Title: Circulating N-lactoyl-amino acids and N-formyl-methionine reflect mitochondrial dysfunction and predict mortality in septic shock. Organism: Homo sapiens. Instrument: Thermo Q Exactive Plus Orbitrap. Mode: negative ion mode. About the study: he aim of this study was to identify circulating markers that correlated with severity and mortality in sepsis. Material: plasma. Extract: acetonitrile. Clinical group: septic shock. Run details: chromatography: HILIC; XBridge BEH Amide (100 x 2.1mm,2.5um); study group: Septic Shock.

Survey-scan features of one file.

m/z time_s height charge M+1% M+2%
149.046 201 3.2e6 1 7 -
161.009 201 2.6e6 1 7 -
267.135 201 2.2e6 1 17 -
239.093 201 1.9e6 1 17 -
255.135 203 3.9e7 1 14 1
197.046 203 7.7e6 1 9 -
214.997 203 4.9e6 1 6 31
176.039 203 3.6e6 - - -
259.130 203 3.1e6 1 13 -
224.002 203 2.1e6 1 13 -
267.992 203 1.9e6 1 10 6
294.993 203 1.9e6 - - -
281.055 204 4.0e7 1 11 32
566.201 204 3.2e6 1 33 7
197.032 206 3.5e6 1 6 -
157.037 207 9.9e6 1 5 -
305.055 207 5.8e6 1 11 33
151.040 212 1.7e6 - - -
215.015 214 2.4e6 1 6 32
89.025 215 7.4e6 - - -
190.054 215 2.6e6 - - -
243.135 216 2.3e7 1 11 -
183.052 216 3.0e6 1 8 -
180.053 216 2.4e6 - - -
350.088 218 4.6e6 1 21 -
241.120 219 1.7e8 1 12 1
329.088 219 4.2e6 - - -
159.103 219 3.2e6 - - -
277.096 219 3.0e6 - - -
199.038 219 2.2e6 - - -
263.104 220 1.9e9 1 14 1
145.062 220 6.4e7 1 5 -
168.030 220 1.0e7 1 7 -
127.051 220 6.9e6 1 6 -
128.035 220 3.9e6 - - -
138.002 220 2.2e6 - - -
150.056 220 1.9e6 1 15 -
299.081 221 8.2e7 1 15 32
261.008 221 1.8e7 1 11 4
527.215 221 1.4e7 1 28 -
547.193 221 1.3e7 1 27 7
264.102 221 1.3e7 - - -
242.997 221 8.9e6 - - -
107.050 221 8.0e6 - - -
230.023 221 7.3e6 1 13 38
196.029 221 6.1e6 - - -
166.018 221 5.1e6 1 5 -
258.992 221 4.3e6 - - -
458.157 221 3.9e6 1 26 -
245.093 221 2.7e6 - - -
267.045 221 2.6e6 - - -
302.114 221 2.1e6 - - -
283.083 222 4.8e8 1 14 2
311.071 222 1.4e8 1 14 5
182.028 222 7.4e7 1 9 4
319.059 222 3.5e7 1 14 34
245.013 222 2.1e7 1 7 -
188.093 222 8.9e6 - - -
273.008 222 8.1e6 1 10 -
395.115 222 6.0e6 - - -
347.047 222 5.5e6 1 15 40
196.047 222 4.8e6 - - -
175.025 222 4.1e6 - - -
362.182 222 3.3e6 - - -
113.024 222 3.2e6 - - -
180.012 222 3.1e6 1 14 -
398.134 222 2.9e6 - - -
92.035 222 2.8e6 - - -
309.055 222 2.8e6 - - -
257.982 222 2.5e6 - - -
208.062 222 2.2e6 - - -
178.054 222 2.2e6 - - -
567.172 222 1.9e6 - - -
248.096 222 1.9e6 - - -
313.093 222 1.9e6 - - -
124.991 223 1.1e8 1 2 4
103.040 223 4.9e7 1 5 -
106.059 223 3.1e7 - - -
197.068 223 1.5e7 1 8 -
215.073 223 1.2e7 - - -
167.046 223 9.6e6 - - -
300.040 223 9.2e6 1 10 -
275.023 223 8.5e6 1 11 -
389.103 223 8.3e6 1 18 -
234.081 223 5.4e6 1 9 -
159.030 223 5.3e6 - - -
93.997 223 5.2e6 - - -
437.070 223 4.5e6 - - -
259.987 223 3.5e6 - - -
231.992 223 3.4e6 - - -
145.014 223 3.0e6 - - -
144.067 223 2.8e6 - - -
75.009 223 2.7e6 - - -
189.004 223 2.7e6 - - -
147.066 223 2.5e6 - - -
224.057 223 2.4e6 - - -
481.245 223 2.4e6 1 31 -
94.981 223 2.1e6 - - -
79.957 223 2.1e6 - - -
183.139 223 1.9e6 - - -
